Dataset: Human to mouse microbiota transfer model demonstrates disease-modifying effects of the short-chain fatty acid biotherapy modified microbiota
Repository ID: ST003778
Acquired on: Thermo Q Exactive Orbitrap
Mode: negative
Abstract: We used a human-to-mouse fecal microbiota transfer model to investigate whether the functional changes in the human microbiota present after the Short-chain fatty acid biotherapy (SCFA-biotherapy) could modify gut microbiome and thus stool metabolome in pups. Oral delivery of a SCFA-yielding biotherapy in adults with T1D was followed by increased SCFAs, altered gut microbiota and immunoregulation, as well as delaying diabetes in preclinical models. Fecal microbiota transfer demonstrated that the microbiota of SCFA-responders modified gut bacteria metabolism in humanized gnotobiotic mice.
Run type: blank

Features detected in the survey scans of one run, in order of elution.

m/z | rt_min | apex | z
112.040 | 13.36 | 3.8e4 | -
739.761 | 13.38 | 6.7e4 | -
666.779 | 13.38 | 6.3e4 | -
524.867 | 13.38 | 6.0e4 | -
705.794 | 13.38 | 5.7e4 | -
221.082 | 13.38 | 5.1e4 | -
171.139 | 13.38 | 4.7e4 | -
125.036 | 13.38 | 4.4e4 | -
750.760 | 13.38 | 3.9e4 | -
894.697 | 13.39 | 1.0e5 | -
947.676 | 13.39 | 8.3e4 | -
833.732 | 13.39 | 7.2e4 | -
752.076 | 13.39 | 6.2e4 | -
1015.670 | 13.39 | 4.6e4 | -
789.732 | 13.41 | 6.6e4 | -
727.771 | 13.41 | 6.2e4 | -
817.392 | 13.41 | 5.2e4 | -
140.972 | 13.41 | 5.1e4 | -
337.888 | 13.41 | 4.3e4 | -
836.051 | 13.41 | 4.2e4 | -
928.699 | 13.41 | 4.0e4 | -
187.097 | 13.41 | 3.6e4 | -
838.056 | 13.43 | 6.2e4 | -
810.723 | 13.43 | 5.7e4 | -
206.912 | 13.43 | 4.8e4 | -
860.700 | 13.43 | 3.6e4 | -
100.972 | 13.44 | 1.3e5 | -
735.750 | 13.44 | 1.1e5 | -
641.823 | 13.44 | 5.6e4 | -
91.022 | 13.44 | 4.2e4 | -
714.749 | 13.44 | 3.8e4 | -
724.759 | 13.46 | 7.8e4 | -
874.696 | 13.46 | 7.4e4 | -
800.726 | 13.46 | 6.6e4 | -
711.430 | 13.47 | 5.9e4 | -
576.802 | 13.49 | 1.3e5 | -
821.715 | 13.49 | 1.1e5 | -
694.759 | 13.49 | 1.1e5 | -
950.687 | 13.49 | 8.4e4 | -
716.753 | 13.49 | 7.8e4 | -
730.085 | 13.49 | 7.3e4 | -
964.670 | 13.49 | 7.1e4 | -
140.035 | 13.49 | 3.8e4 | -
682.767 | 13.50 | 1.3e5 | -
760.080 | 13.50 | 5.4e4 | -
94.983 | 13.50 | 4.7e4 | -
110.025 | 13.50 | 4.0e4 | -
702.785 | 13.52 | 6.0e4 | -
144.996 | 13.52 | 5.6e4 | -
673.764 | 13.52 | 5.6e4 | -
122.977 | 13.52 | 5.2e4 | -
87.045 | 13.52 | 4.3e4 | -
689.439 | 13.52 | 4.1e4 | -
679.502 | 13.52 | 3.7e4 | -
871.371 | 13.54 | 5.9e4 | -
410.368 | 13.54 | 5.6e4 | -
496.337 | 13.54 | 4.5e4 | -
118.942 | 13.54 | 3.9e4 | -
96.985 | 13.54 | 3.8e4 | -
609.787 | 13.55 | 1.5e5 | -
788.732 | 13.55 | 1.2e5 | -
704.757 | 13.55 | 7.3e4 | -
580.813 | 13.55 | 4.4e4 | -
1003.665 | 13.57 | 5.4e4 | -
992.675 | 13.57 | 5.0e4 | -
765.408 | 13.57 | 4.9e4 | -
239.140 | 13.57 | 4.5e4 | -
136.863 | 13.58 | 1.5e5 | -
193.072 | 13.58 | 8.5e4 | -
958.672 | 13.58 | 7.3e4 | -
757.739 | 13.58 | 6.4e4 | -
927.678 | 13.58 | 6.1e4 | -
799.729 | 13.58 | 5.6e4 | -
343.879 | 13.58 | 5.0e4 | -
1116.630 | 13.58 | 4.3e4 | -
368.886 | 13.58 | 4.2e4 | -
120.949 | 13.58 | 4.0e4 | -
526.835 | 13.60 | 1.5e5 | -
100.998 | 13.60 | 9.6e4 | -
144.954 | 13.60 | 7.7e4 | -
618.803 | 13.60 | 5.9e4 | -
752.746 | 13.60 | 5.7e4 | -
727.761 | 13.60 | 4.9e4 | -
103.015 | 13.60 | 4.2e4 | -
715.752 | 13.61 | 1.3e5 | -
758.750 | 13.61 | 8.3e4 | -
640.782 | 13.61 | 7.1e4 | -
674.780 | 13.61 | 6.4e4 | -
822.723 | 13.61 | 5.6e4 | -
221.082 | 13.61 | 5.2e4 | -
504.858 | 13.61 | 4.3e4 | -
159.066 | 13.61 | 3.8e4 | -
811.757 | 13.61 | 3.7e4 | -
100.979 | 13.63 | 1.1e5 | -
534.822 | 13.63 | 7.5e4 | -
734.732 | 13.63 | 4.7e4 | -
560.816 | 13.63 | 4.2e4 | -
641.824 | 13.63 | 4.1e4 | -
187.097 | 13.63 | 4.0e4 | -
111.020 | 13.63 | 3.9e4 | -
199.134 | 13.63 | 3.8e4 | -
144.971 | 13.65 | 1.1e5 | -
373.884 | 13.65 | 6.0e4 | -
747.788 | 13.65 | 5.3e4 | -
871.690 | 13.65 | 4.6e4 | -
443.853 | 13.65 | 4.4e4 | -
154.087 | 13.65 | 4.1e4 | -
785.723 | 13.66 | 6.1e4 | -
864.713 | 13.66 | 6.1e4 | -
184.951 | 13.66 | 4.8e4 | -
726.747 | 13.66 | 4.3e4 | -
533.253 | 13.66 | 4.0e4 | -
969.664 | 13.66 | 3.7e4 | -
693.765 | 13.68 | 1.1e5 | -
732.745 | 13.68 | 5.5e4 | -
670.754 | 13.68 | 4.4e4 | -
164.072 | 13.68 | 4.2e4 | -
410.866 | 13.68 | 3.8e4 | -
914.702 | 13.68 | 3.8e4 | -
662.769 | 13.69 | 1.3e5 | -
515.830 | 13.69 | 8.9e4 | -
651.776 | 13.69 | 8.3e4 | -
98.025 | 13.69 | 5.8e4 | -
928.685 | 13.69 | 4.5e4 | -
714.752 | 13.69 | 4.5e4 | -
863.701 | 13.69 | 3.9e4 | -
100.992 | 13.71 | 1.2e5 | -
830.722 | 13.71 | 9.4e4 | -
652.783 | 13.71 | 8.0e4 | -
587.801 | 13.71 | 7.9e4 | -
137.105 | 13.71 | 4.2e4 | -
932.680 | 13.72 | 4.2e4 | -
112.040 | 13.72 | 3.9e4 | -
768.733 | 13.74 | 9.4e4 | -
365.375 | 13.74 | 6.2e4 | -
470.837 | 13.75 | 1.6e5 | -
408.854 | 13.75 | 1.3e5 | -
568.829 | 13.75 | 8.8e4 | -
765.725 | 13.75 | 5.4e4 | -
94.983 | 13.75 | 4.3e4 | -
409.867 | 13.77 | 1.5e5 | -
428.859 | 13.77 | 5.4e4 | -
141.019 | 13.77 | 3.8e4 | -
345.879 | 13.77 | 3.6e4 | -
629.785 | 13.79 | 1.3e5 | -
671.780 | 13.79 | 6.6e4 | -
724.755 | 13.79 | 6.0e4 | -
357.385 | 13.79 | 4.8e4 | -
777.739 | 13.79 | 4.2e4 | -
121.041 | 13.79 | 3.8e4 | -
924.671 | 13.80 | 9.6e4 | -
459.839 | 13.80 | 7.9e4 | -
418.357 | 13.80 | 5.8e4 | -
168.050 | 13.80 | 5.3e4 | -
905.693 | 13.80 | 5.1e4 | -
701.750 | 13.80 | 4.2e4 | -
159.066 | 13.80 | 4.1e4 | -
140.035 | 13.80 | 3.7e4 | -
100.997 | 13.82 | 7.8e4 | -
902.681 | 13.82 | 5.5e4 | -
1030.640 | 13.82 | 4.2e4 | -
780.744 | 13.83 | 5.7e4 | -
504.324 | 13.83 | 4.1e4 | -
754.732 | 13.83 | 4.0e4 | -
568.818 | 13.85 | 6.8e4 | -
946.660 | 13.85 | 5.1e4 | -
822.718 | 13.85 | 4.1e4 | -
556.806 | 13.87 | 1.8e5 | -
345.379 | 13.87 | 6.0e4 | -
398.360 | 13.87 | 5.0e4 | -
171.139 | 13.87 | 4.3e4 | -
840.697 | 13.88 | 7.5e4 | -
292.912 | 13.88 | 7.4e4 | -
390.373 | 13.88 | 4.8e4 | 2
357.884 | 13.88 | 4.0e4 | -
523.819 | 13.90 | 1.6e5 | 1
462.846 | 13.90 | 1.0e5 | 2
916.686 | 13.90 | 3.7e4 | -
598.793 | 13.91 | 9.2e4 | -
481.841 | 13.91 | 5.8e4 | -
410.368 | 13.91 | 5.6e4 | -
646.779 | 13.91 | 4.4e4 | -
744.735 | 13.91 | 3.9e4 | -
355.873 | 13.93 | 1.3e5 | -
512.821 | 13.93 | 8.2e4 | -
757.738 | 13.93 | 5.7e4 | -
251.920 | 13.93 | 3.9e4 | -
520.811 | 13.94 | 8.1e4 | -
626.777 | 13.94 | 5.5e4 | -
743.738 | 13.94 | 4.6e4 | -
670.756 | 13.94 | 3.6e4 | -
365.873 | 13.96 | 4.6e4 | -
980.655 | 13.96 | 3.6e4 | -
712.743 | 13.98 | 7.7e4 | -
637.772 | 13.98 | 4.7e4 | -
492.829 | 13.99 | 1.2e5 | -
545.811 | 13.99 | 1.1e5 | -
100.980 | 13.99 | 9.6e4 | -
818.708 | 14.01 | 6.9e4 | -
754.729 | 14.01 | 4.8e4 | -
716.754 | 14.01 | 4.1e4 | -
553.797 | 14.02 | 9.0e4 | -
187.098 | 14.02 | 3.6e4 | -
375.869 | 14.04 | 1.0e5 | -
439.845 | 14.04 | 1.0e5 | -
458.828 | 14.04 | 9.6e4 | -
690.755 | 14.04 | 6.5e4 | -
565.804 | 14.04 | 5.4e4 | -
701.748 | 14.04 | 4.1e4 | -
468.827 | 14.04 | 3.7e4 | -
356.884 | 14.05 | 1.8e5 | -
406.858 | 14.05 | 1.0e5 | -
628.770 | 14.05 | 8.5e4 | -
564.792 | 14.07 | 5.9e4 | -
292.397 | 14.07 | 4.8e4 | -
796.718 | 14.07 | 4.6e4 | -
880.694 | 14.07 | 4.2e4 | -
181.072 | 14.09 | 7.7e4 | -
648.766 | 14.09 | 5.1e4 | -
732.740 | 14.09 | 4.9e4 | -
656.750 | 14.09 | 3.8e4 | -
119.050 | 14.09 | 3.6e4 | -
386.864 | 14.10 | 9.1e4 | -
1030.635 | 14.10 | 4.2e4 | -
258.909 | 14.12 | 1.6e5 | -
447.833 | 14.12 | 1.2e5 | -
467.829 | 14.12 | 1.0e5 | -
304.902 | 14.12 | 4.0e4 | -
383.855 | 14.12 | 3.7e4 | -
606.779 | 14.13 | 1.6e5 | -
595.784 | 14.13 | 5.1e4 | -
617.774 | 14.13 | 5.0e4 | -
740.728 | 14.13 | 3.8e4 | -
603.770 | 14.13 | 3.8e4 | -
676.753 | 14.13 | 3.6e4 | -
573.794 | 14.15 | 6.9e4 | -
312.901 | 14.15 | 5.6e4 | -
208.935 | 14.15 | 4.7e4 | -
782.714 | 14.15 | 3.8e4 | -
267.908 | 14.15 | 3.7e4 | -
489.819 | 14.17 | 6.6e4 | -
511.810 | 14.17 | 5.3e4 | -
561.783 | 14.17 | 4.6e4 | -
584.791 | 14.18 | 5.7e4 | -
304.404 | 14.18 | 5.4e4 | -
100.979 | 14.20 | 6.9e4 | -
540.808 | 14.20 | 6.9e4 | -
550.788 | 14.20 | 6.5e4 | -
659.761 | 14.20 | 5.3e4 | -
289.903 | 14.20 | 4.1e4 | -
251.421 | 14.20 | 3.6e4 | -
542.802 | 14.21 | 6.0e4 | -
436.840 | 14.21 | 5.8e4 | -
501.819 | 14.21 | 4.6e4 | -
239.930 | 14.23 | 8.9e4 | -
646.771 | 14.23 | 3.6e4 | -
341.868 | 14.25 | 1.8e5 | -
100.998 | 14.25 | 5.8e4 | -
414.846 | 14.26 | 1.3e5 | -
562.796 | 14.26 | 7.8e4 | -
531.809 | 14.26 | 6.6e4 | -
361.865 | 14.28 | 1.6e5 | -
280.904 | 14.28 | 4.7e4 | -
403.849 | 14.28 | 4.2e4 | -
508.802 | 14.29 | 5.4e4 | -
398.864 | 14.29 | 3.8e4 | -
517.799 | 14.29 | 3.8e4 | -
221.082 | 14.29 | 3.8e4 | -
333.881 | 14.31 | 1.3e5 | -
255.901 | 14.31 | 1.1e5 | -
247.911 | 14.31 | 1.1e5 | -
330.871 | 14.31 | 5.0e4 | -
581.781 | 14.31 | 3.7e4 | -
312.393 | 14.31 | 3.6e4 | -
425.842 | 14.33 | 1.1e5 | -
353.876 | 14.33 | 1.1e5 | 2
395.853 | 14.33 | 3.7e4 | -
300.894 | 14.34 | 1.3e5 | -
478.829 | 14.34 | 6.4e4 | -
167.932 | 14.34 | 4.5e4 | -
539.794 | 14.34 | 3.7e4 | -
100.995 | 14.34 | 3.5e4 | -
411.840 | 14.36 | 5.0e4 | -
570.784 | 14.36 | 4.5e4 | -
368.869 | 14.37 | 7.8e4 | -
509.813 | 14.37 | 5.8e4 | -
157.051 | 14.37 | 5.3e4 | -
280.899 | 14.37 | 5.2e4 | -
464.821 | 14.37 | 4.9e4 | -
522.806 | 14.39 | 9.0e4 | -
100.974 | 14.41 | 5.8e4 | -
528.798 | 14.44 | 5.0e4 | -
319.998 | 14.44 | 3.7e4 | -
308.882 | 14.46 | 1.5e5 | -
372.858 | 14.46 | 9.5e4 | -
163.054 | 14.47 | 7.2e4 | -
475.816 | 14.47 | 4.7e4 | -
385.970 | 14.47 | 3.9e4 | -
214.034 | 14.49 | 6.8e4 | -
280.006 | 14.49 | 6.5e4 | -
208.039 | 14.49 | 4.5e4 | -
280.899 | 14.49 | 3.9e4 | -
456.833 | 14.50 | 1.2e5 | -
94.970 | 14.52 | 3.7e4 | -
227.916 | 14.54 | 7.5e4 | -
497.807 | 14.54 | 4.3e4 | -
405.846 | 14.55 | 1.0e5 | -
533.253 | 14.57 | 8.6e4 | -
178.815 | 14.57 | 4.7e4 | -
207.043 | 14.58 | 5.9e4 | -
600.763 | 14.58 | 4.2e4 | -
303.049 | 14.58 | 3.8e4 | -
323.035 | 14.60 | 1.2e5 | -
142.917 | 14.60 | 9.3e4 | -
185.056 | 14.60 | 4.1e4 | -
145.051 | 14.62 | 1.5e5 | -
531.255 | 14.62 | 8.7e4 | -
235.954 | 14.62 | 5.1e4 | -
235.905 | 14.63 | 1.1e5 | -
338.860 | 14.63 | 5.3e4 | -
256.890 | 14.63 | 4.9e4 | -
280.905 | 14.63 | 4.0e4 | -
140.919 | 14.65 | 9.7e4 | -
302.056 | 14.65 | 5.5e4 | -
535.289 | 14.65 | 5.5e4 | -
388.834 | 14.65 | 4.4e4 | -
346.877 | 14.65 | 4.0e4 | -
483.803 | 14.65 | 3.6e4 | -
494.800 | 14.66 | 5.9e4 | -
433.829 | 14.66 | 4.9e4 | -
174.954 | 14.66 | 4.9e4 | -
202.919 | 14.66 | 4.2e4 | -
558.776 | 14.66 | 3.7e4 | -
411.838 | 14.66 | 3.6e4 | -
402.838 | 14.68 | 9.8e4 | -
299.882 | 14.68 | 9.6e4 | -
556.779 | 14.68 | 4.5e4 | -
362.854 | 14.68 | 3.9e4 | -
151.021 | 14.70 | 6.6e4 | -
455.820 | 14.70 | 6.2e4 | -
296.873 | 14.70 | 6.1e4 | -
622.753 | 14.71 | 9.3e4 | -
422.834 | 14.71 | 5.9e4 | -
380.847 | 14.71 | 5.5e4 | -
363.859 | 14.71 | 4.4e4 | -
369.852 | 14.73 | 8.1e4 | -
316.869 | 14.76 | 6.0e4 | -
148.962 | 14.76 | 5.5e4 | -
319.878 | 14.76 | 4.1e4 | -
428.824 | 14.76 | 4.0e4 | -
516.789 | 14.79 | 1.4e5 | -
154.947 | 14.79 | 5.7e4 | -
349.855 | 14.81 | 8.4e4 | -
413.833 | 14.81 | 6.1e4 | -
391.842 | 14.83 | 5.3e4 | -
578.770 | 14.83 | 4.5e4 | -
190.919 | 14.83 | 3.8e4 | -
100.978 | 14.83 | 3.6e4 | -
430.820 | 14.84 | 5.8e4 | -
154.933 | 14.84 | 3.6e4 | -
122.907 | 14.86 | 5.4e4 | -
151.056 | 14.86 | 4.3e4 | -
173.957 | 14.87 | 4.4e4 | -
474.802 | 14.89 | 4.7e4 | -
494.797 | 14.89 | 4.2e4 | -
616.740 | 14.89 | 3.8e4 | -
452.813 | 14.91 | 5.9e4 | -
190.016 | 14.91 | 5.5e4 | -
134.049 | 14.92 | 9.0e4 | -
360.851 | 14.92 | 7.6e4 | -
399.829 | 14.92 | 4.0e4 | -
472.806 | 14.95 | 6.6e4 | -
199.015 | 14.97 | 4.9e4 | -
494.804 | 14.97 | 3.9e4 | -
450.816 | 14.99 | 1.2e5 | -
377.839 | 14.99 | 7.0e4 | -
357.842 | 14.99 | 6.7e4 | -
572.754 | 14.99 | 4.5e4 | -
463.807 | 14.99 | 4.2e4 | -
449.802 | 14.99 | 3.9e4 | -
304.860 | 15.00 | 8.3e4 | -
638.728 | 15.00 | 6.9e4 | -
510.777 | 15.00 | 6.3e4 | -
444.799 | 15.00 | 4.7e4 | -
574.750 | 15.00 | 3.9e4 | -
322.872 | 15.02 | 6.3e4 | -
346.848 | 15.02 | 5.1e4 | -
151.069 | 15.05 | 1.0e5 | -
421.820 | 15.05 | 5.3e4 | -
288.157 | 15.05 | 5.0e4 | -
134.062 | 15.05 | 4.9e4 | -
471.793 | 15.05 | 4.4e4 | -
513.782 | 15.05 | 3.8e4 | -
366.844 | 15.07 | 1.8e5 | -
432.815 | 15.07 | 1.8e5 | -
174.055 | 15.07 | 1.1e5 | -
538.780 | 15.07 | 5.0e4 | -
151.076 | 15.07 | 4.8e4 | -
341.109 | 15.07 | 3.9e4 | -
411.825 | 15.07 | 3.6e4 | -
